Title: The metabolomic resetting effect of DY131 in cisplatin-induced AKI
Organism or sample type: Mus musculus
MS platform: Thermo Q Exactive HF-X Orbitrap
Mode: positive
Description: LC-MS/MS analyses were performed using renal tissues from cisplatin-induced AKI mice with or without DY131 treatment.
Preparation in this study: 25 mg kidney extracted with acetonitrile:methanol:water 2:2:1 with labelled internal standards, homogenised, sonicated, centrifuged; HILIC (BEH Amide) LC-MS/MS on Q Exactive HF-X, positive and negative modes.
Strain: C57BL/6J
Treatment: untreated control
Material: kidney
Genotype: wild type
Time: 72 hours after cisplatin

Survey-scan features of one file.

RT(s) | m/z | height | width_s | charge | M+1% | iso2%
378 | 159.1 | 6.6e4 | 10 | - | - | -
379 | 125.1 | 3.3e5 | 7 | - | - | -
379 | 86.1 | 3.2e5 | 4 | - | - | -
379 | 126.1 | 1.6e5 | 19 | - | - | -
379 | 108.0 | 1.0e5 | 14 | - | - | -
379 | 140.1 | 6.8e4 | 18 | - | - | -
379 | 322.1 | 5.6e4 | 11 | - | - | -
379 | 310.0 | 4.6e4 | 7 | - | - | -
379 | 81.1 | 3.6e4 | 14 | - | - | -
379 | 419.3 | 2.3e4 | 12 | - | - | -
379 | 215.1 | 1.9e4 | 5 | - | - | -
380 | 141.1 | 1.9e5 | 21 | - | - | -
380 | 288.1 | 1.8e5 | 5 | - | - | -
380 | 152.1 | 6.8e4 | 11 | - | - | -
380 | 325.1 | 3.0e4 | 7 | - | - | -
380 | 271.1 | 2.5e4 | 7 | - | - | -
381 | 261.1 | 3.1e5 | 5 | - | - | -
381 | 362.2 | 1.2e5 | 4 | - | - | -
381 | 237.2 | 7.1e4 | 7 | - | - | -
381 | 94.1 | 6.2e4 | 31 | - | - | -
381 | 234.1 | 5.5e4 | 11 | - | - | -
383 | 199.1 | 1.9e5 | 7 | 1 | 18 | 26
383 | 134.1 | 7.5e4 | 5 | - | - | -
383 | 267.1 | 5.3e4 | 9 | - | - | -
383 | 332.2 | 4.8e4 | 5 | - | - | -
383 | 289.1 | 2.8e4 | 9 | - | - | -
384 | 175.1 | 2.8e5 | 4 | - | - | -
384 | 197.1 | 2.1e5 | 8 | - | - | -
384 | 131.1 | 1.7e5 | 7 | - | - | -
384 | 243.1 | 1.3e5 | 6 | - | - | -
384 | 139.0 | 9.0e4 | 6 | - | - | -
384 | 213.1 | 7.0e4 | 7 | - | - | -
384 | 82.0 | 4.3e4 | 16 | - | - | -
384 | 367.1 | 4.2e4 | 4 | - | - | -
384 | 252.1 | 3.7e4 | 8 | - | - | -
384 | 386.1 | 3.3e4 | 15 | - | - | -
384 | 223.0 | 2.9e4 | 13 | - | - | -
385 | 76.0 | 3.5e5 | 5 | - | - | -
385 | 508.3 | 2.7e5 | 4 | - | - | -
385 | 302.1 | 1.6e5 | 4 | - | - | -
385 | 156.1 | 1.4e5 | 7 | - | - | -
385 | 214.1 | 9.7e4 | 14 | - | - | -
385 | 278.1 | 7.3e4 | 7 | - | - | -
385 | 375.1 | 6.6e4 | 9 | - | - | -
385 | 430.2 | 5.7e4 | 7 | - | - | -
385 | 288.3 | 5.3e4 | 9 | - | - | -
385 | 180.1 | 3.2e4 | 14 | - | - | -
385 | 183.1 | 3.0e4 | 15 | - | - | -
385 | 304.1 | 2.4e4 | 9 | - | - | -
386 | 168.1 | 1.2e5 | 7 | - | - | -
386 | 289.2 | 1.0e5 | 3 | - | - | -
386 | 314.2 | 6.6e4 | 4 | - | - | -
386 | 143.1 | 6.1e4 | 9 | - | - | -
386 | 237.2 | 5.0e4 | 5 | - | - | -
386 | 310.2 | 3.7e4 | 9 | - | - | -
386 | 402.1 | 2.7e4 | 9 | - | - | -
386 | 273.2 | 2.5e4 | 7 | - | - | -
387 | 365.1 | 2.2e5 | 5 | - | - | -
387 | 246.1 | 2.2e5 | 9 | - | - | -
387 | 72.0 | 3.7e4 | 4 | - | - | -
387 | 298.1 | 2.5e4 | 9 | - | - | -
387 | 536.2 | 2.1e4 | 8 | - | - | -
387 | 250.1 | 2.0e4 | 8 | - | - | -
388 | 280.1 | 3.8e5 | 5 | 1 | 12 | -
388 | 230.1 | 3.7e5 | 5 | - | - | -
388 | 263.1 | 2.6e5 | 5 | - | - | -
388 | 288.1 | 1.1e5 | 5 | - | - | -
388 | 297.1 | 3.1e4 | 6 | - | - | -
388 | 305.2 | 2.8e4 | 4 | - | - | -
388 | 303.1 | 2.6e4 | 7 | - | - | -
388 | 276.2 | 2.1e4 | 6 | - | - | -
389 | 220.1 | 1.1e5 | 3 | - | - | -
389 | 279.1 | 1.0e5 | 5 | - | - | -
389 | 308.1 | 1.7e4 | 6 | - | - | -
390 | 406.1 | 3.4e5 | 5 | - | - | -
390 | 422.1 | 1.5e5 | 5 | - | - | -
390 | 260.1 | 1.4e5 | 7 | - | - | -
390 | 257.1 | 6.4e4 | 9 | - | - | -
390 | 237.2 | 6.2e4 | 4 | - | - | -
390 | 215.1 | 6.0e4 | 5 | - | - | -
391 | 96.0 | 3.7e5 | 30 | - | - | -
391 | 188.0 | 1.9e5 | 6 | - | - | -
391 | 157.1 | 1.2e5 | 25 | - | - | -
391 | 226.2 | 9.8e4 | 18 | - | - | -
391 | 210.0 | 3.5e4 | 5 | - | - | -
391 | 178.1 | 3.4e4 | 7 | - | - | -
392 | 206.1 | 1.2e5 | 9 | - | - | -
392 | 194.1 | 5.9e4 | 27 | 1 | 23 | -
392 | 204.1 | 4.2e4 | 13 | - | - | -
392 | 240.1 | 3.4e4 | 4 | - | - | -
393 | 302.2 | 1.2e5 | 5 | - | - | -
393 | 80.0 | 5.5e4 | 30 | - | - | -
393 | 139.1 | 4.6e4 | 16 | - | - | -
393 | 216.1 | 3.8e5 | 5 | - | - | -
393 | 276.2 | 3.3e5 | 4 | - | - | -
394 | 231.2 | 2.6e5 | 5 | - | - | -
394 | 258.1 | 2.3e5 | 4 | - | - | -
394 | 359.1 | 1.7e5 | 6 | - | - | -
394 | 234.1 | 8.9e4 | 11 | - | - | -
394 | 318.2 | 7.8e4 | 12 | - | - | -
394 | 337.1 | 5.2e4 | 12 | - | - | -
394 | 501.2 | 2.8e4 | 12 | - | - | -
395 | 316.2 | 3.8e5 | 5 | - | - | -
395 | 203.1 | 2.8e5 | 5 | - | - | -
395 | 151.0 | 2.6e5 | 5 | - | - | -
395 | 145.1 | 1.8e5 | 6 | - | - | -
395 | 207.0 | 1.5e5 | 6 | - | - | -
395 | 152.0 | 1.1e5 | 11 | - | - | -
395 | 315.1 | 9.4e4 | 5 | - | - | -
395 | 213.1 | 9.3e4 | 12 | - | - | -
395 | 331.1 | 8.8e4 | 6 | - | - | -
395 | 288.2 | 6.1e4 | 10 | - | - | -
395 | 353.1 | 5.5e4 | 9 | - | - | -
395 | 332.1 | 4.3e4 | 5 | - | - | -
396 | 220.1 | 3.0e5 | 4 | - | - | -
396 | 236.1 | 2.9e5 | 4 | 1 | 22 | -
396 | 214.1 | 2.8e5 | 11 | - | - | -
396 | 139.1 | 4.2e4 | 9 | - | - | -
397 | 199.0 | 1.1e5 | 6 | - | - | -
397 | 113.1 | 8.1e4 | 28 | - | - | -
397 | 239.1 | 5.6e4 | 10 | - | - | -
398 | 83.1 | 3.0e5 | 26 | - | - | -
398 | 182.1 | 2.2e5 | 4 | - | - | -
398 | 243.1 | 1.9e5 | 6 | - | - | -
398 | 270.1 | 6.4e4 | 10 | - | - | -
398 | 313.1 | 5.8e4 | 6 | - | - | -
399 | 205.1 | 3.8e5 | 6 | - | - | -
399 | 200.1 | 2.8e5 | 9 | - | - | -
399 | 187.1 | 2.3e5 | 6 | - | - | -
399 | 227.1 | 2.3e5 | 6 | - | - | -
399 | 314.2 | 9.0e4 | 6 | - | - | -
399 | 142.1 | 5.9e4 | 16 | - | - | -
399 | 363.1 | 5.2e4 | 4 | - | - | -
399 | 269.1 | 4.2e4 | 3 | - | - | -
400 | 275.2 | 3.0e5 | 4 | - | - | -
400 | 247.1 | 2.0e5 | 6 | - | - | -
400 | 155.1 | 1.0e5 | 6 | - | - | -
400 | 299.2 | 5.2e4 | 4 | - | - | -
401 | 341.1 | 2.7e5 | 8 | 1 | 14 | -
401 | 302.2 | 2.0e5 | 5 | - | - | -
401 | 177.0 | 1.1e5 | 7 | - | - | -
401 | 202.1 | 6.2e4 | 10 | - | - | -
401 | 204.1 | 4.0e4 | 4 | - | - | -
402 | 252.1 | 3.0e5 | 4 | - | - | -
402 | 218.1 | 2.4e5 | 6 | - | - | -
402 | 175.1 | 1.6e5 | 4 | - | - | -
402 | 115.1 | 1.3e5 | 28 | - | - | -
402 | 153.1 | 1.0e5 | 16 | - | - | -
402 | 196.1 | 7.4e4 | 4 | - | - | -
402 | 288.3 | 5.5e4 | 6 | - | - | -
403 | 186.1 | 1.8e5 | 3 | - | - | -
403 | 289.1 | 1.7e5 | 3 | - | - | -
403 | 109.1 | 7.8e4 | 29 | - | - | -
404 | 127.1 | 2.9e5 | 6 | - | - | -
404 | 168.1 | 9.7e4 | 4 | - | - | -
405 | 82.2 | 4.6e4 | 9 | - | - | -
406 | 166.0 | 3.1e5 | 5 | - | - | -
406 | 140.0 | 2.3e5 | 5 | - | - | -
407 | 99.0 | 2.5e5 | 4 | - | - | -
407 | 86.1 | 2.1e5 | 6 | - | - | -
407 | 240.1 | 1.6e5 | 7 | - | - | -
407 | 237.2 | 9.6e4 | 15 | - | - | -
408 | 208.2 | 2.9e5 | 8 | - | - | -
409 | 217.2 | 3.5e5 | 4 | - | - | -
410 | 302.2 | 2.8e5 | 3 | - | - | -
410 | 168.1 | 2.1e5 | 7 | - | - | -
410 | 386.1 | 1.1e5 | 5 | 1 | 33 | -
411 | 155.1 | 2.0e5 | 5 | - | - | -
411 | 365.1 | 1.9e5 | 3 | - | - | -
411 | 88.0 | 1.9e5 | 5 | - | - | -
411 | 231.1 | 6.3e4 | 7 | - | - | -
411 | 372.1 | 5.5e4 | 6 | - | - | -
411 | 406.1 | 3.8e4 | 4 | - | - | -
411 | 142.1 | 2.8e4 | 7 | - | - | -
412 | 175.1 | 3.1e5 | 5 | - | - | -
412 | 200.1 | 1.7e5 | 7 | - | - | -
412 | 91.1 | 1.7e5 | 10 | - | - | -
412 | 213.1 | 1.4e5 | 9 | - | - | -
412 | 359.1 | 5.0e4 | 7 | - | - | -
412 | 273.2 | 5.0e4 | 6 | - | - | -
412 | 163.1 | 4.1e4 | 6 | - | - | -
412 | 274.1 | 2.4e4 | 5 | - | - | -
413 | 198.1 | 3.2e5 | 10 | - | - | -
413 | 113.1 | 2.8e5 | 6 | - | - | -
413 | 275.1 | 1.9e5 | 4 | - | - | -
413 | 277.0 | 1.8e5 | 6 | - | - | -
413 | 112.0 | 1.7e5 | 8 | - | - | -
413 | 214.1 | 1.3e5 | 8 | - | - | -
413 | 157.1 | 1.2e5 | 7 | - | - | -
413 | 265.1 | 1.1e5 | 5 | - | - | -
413 | 115.1 | 9.3e4 | 17 | - | - | -
413 | 234.1 | 6.0e4 | 7 | - | - | -
413 | 531.1 | 4.1e4 | 4 | - | - | -
413 | 185.1 | 3.3e4 | 5 | - | - | -
413 | 183.1 | 2.1e4 | 6 | - | - | -
414 | 470.1 | 2.0e5 | 4 | - | - | -
414 | 431.1 | 1.8e5 | 4 | - | - | -
414 | 269.1 | 1.7e5 | 7 | - | - | -
414 | 361.2 | 1.5e5 | 7 | - | - | -
414 | 254.0 | 1.3e5 | 5 | - | - | -
